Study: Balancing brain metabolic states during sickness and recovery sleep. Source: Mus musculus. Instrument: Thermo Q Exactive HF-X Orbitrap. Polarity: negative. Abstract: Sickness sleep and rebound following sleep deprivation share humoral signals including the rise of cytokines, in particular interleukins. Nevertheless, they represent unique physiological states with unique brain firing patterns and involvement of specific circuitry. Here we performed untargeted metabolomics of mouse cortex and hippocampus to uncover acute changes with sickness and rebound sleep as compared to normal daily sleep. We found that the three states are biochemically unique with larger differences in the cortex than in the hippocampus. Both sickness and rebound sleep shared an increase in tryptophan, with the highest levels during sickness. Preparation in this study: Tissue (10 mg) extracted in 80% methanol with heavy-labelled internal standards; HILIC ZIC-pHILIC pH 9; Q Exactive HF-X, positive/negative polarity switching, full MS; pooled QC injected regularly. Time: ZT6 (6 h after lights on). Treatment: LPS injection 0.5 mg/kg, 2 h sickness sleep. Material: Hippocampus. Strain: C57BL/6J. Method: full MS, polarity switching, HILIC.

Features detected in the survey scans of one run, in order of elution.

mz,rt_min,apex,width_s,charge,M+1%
135.971,2.42,3.6e5,45,-,-
166.051,2.42,3.2e5,103,-,-
91.030,2.46,5.4e5,4,-,-
75.003,2.48,3.9e6,8,-,-
89.024,2.48,3.1e6,10,-,-
73.029,2.48,2.2e6,4,-,-
74.997,2.48,5.5e5,6,-,-
150.004,2.48,4.4e5,6,-,-
241.217,2.48,4.1e5,178,-,-
77.013,2.50,3.2e6,11,-,-
76.013,2.50,3.1e5,11,-,-
129.092,2.52,2.6e6,24,-,-
75.014,2.52,1.7e6,6,-,-
74.997,2.52,6.3e5,9,-,-
93.034,2.53,3.8e6,17,-,-
157.123,2.55,4.3e6,27,-,-
121.041,2.55,1.5e6,10,-,-
253.217,2.55,4.1e5,61,-,-
109.041,2.57,4.4e6,4,-,-
91.030,2.57,4.0e6,3,-,-
92.025,2.57,2.4e6,6,-,-
75.004,2.57,2.3e6,4,-,-
121.052,2.57,1.4e6,7,-,-
75.014,2.57,1.4e6,6,-,-
159.067,2.57,1.2e6,3,-,-
140.046,2.57,5.2e5,17,-,-
106.032,2.57,3.3e5,4,-,-
75.003,2.61,3.0e6,15,-,-
82.041,2.63,2.4e6,8,-,-
121.041,2.63,1.6e6,4,-,-
115.003,2.63,4.4e5,12,-,-
120.057,2.65,3.1e6,8,-,-
147.067,2.65,1.7e6,8,-,-
171.067,2.65,1.4e6,4,-,-
159.067,2.65,1.3e6,4,-,-
173.083,2.65,7.9e5,8,-,-
115.921,2.65,4.0e5,9,-,-
130.944,2.68,4.7e5,11,-,-
138.019,2.70,2.8e6,8,-,-
128.035,2.70,1.4e6,7,-,-
239.140,2.70,4.7e5,65,-,-
842.556,2.70,2.9e5,22,-,-
97.041,2.72,1.1e6,16,-,-
68.014,2.72,9.1e5,6,-,-
82.030,2.72,9.0e5,16,-,-
76.988,2.72,7.7e5,13,-,-
99.020,2.72,7.5e5,18,-,-
86.025,2.72,7.1e5,28,-,-
69.009,2.72,5.8e5,16,-,-
65.998,2.72,3.9e5,15,-,-
66.010,2.72,3.4e5,15,-,-
67.030,2.72,3.1e5,13,-,-
145.052,2.74,4.1e6,16,-,-
120.057,2.74,3.8e6,16,-,-
82.041,2.74,3.8e6,16,1,3
133.052,2.74,3.1e6,6,-,-
92.025,2.74,3.1e6,12,-,-
163.062,2.74,2.5e6,16,1,9
147.068,2.74,2.4e6,13,-,-
136.051,2.74,2.2e6,16,-,-
148.052,2.74,2.0e6,16,-,-
159.067,2.74,1.9e6,6,-,-
81.046,2.74,1.7e6,16,-,-
150.067,2.74,1.6e6,16,1,9
111.056,2.74,1.5e6,16,-,-
110.036,2.74,1.5e6,16,-,-
124.051,2.74,1.4e6,17,-,-
122.036,2.74,1.2e6,16,-,-
75.014,2.74,1.1e6,10,-,-
107.025,2.74,9.9e5,17,-,-
175.062,2.74,9.7e5,16,-,-
177.078,2.74,9.6e5,16,-,-
108.057,2.74,9.6e5,15,-,-
134.072,2.74,8.9e5,17,-,-
174.078,2.74,6.5e5,15,-,-
149.047,2.74,6.4e5,16,-,-
108.020,2.74,6.4e5,17,-,-
104.025,2.74,6.3e5,16,-,-
98.025,2.74,5.8e5,33,-,-
148.063,2.74,5.1e5,17,-,-
202.073,2.74,5.0e5,13,-,-
188.094,2.74,4.7e5,12,-,-
190.073,2.74,4.7e5,13,-,-
161.047,2.74,4.3e5,17,-,-
114.019,2.74,4.3e5,26,-,-
279.163,2.74,3.9e5,35,-,-
165.078,2.74,3.8e5,17,-,-
191.094,2.74,3.7e5,15,-,-
188.057,2.74,3.2e5,18,-,-
117.021,2.74,3.1e5,15,-,-
203.094,2.74,2.9e5,15,-,-
135.031,2.74,2.8e5,18,-,-
132.057,2.76,4.3e6,16,1,6
130.041,2.76,2.8e6,15,1,8
121.052,2.76,2.7e6,16,1,6
105.046,2.76,2.4e6,16,-,-
171.068,2.76,1.8e6,4,-,-
157.052,2.76,1.8e6,12,1,10
198.078,2.76,1.1e6,15,-,-
144.057,2.76,1.0e6,18,-,-
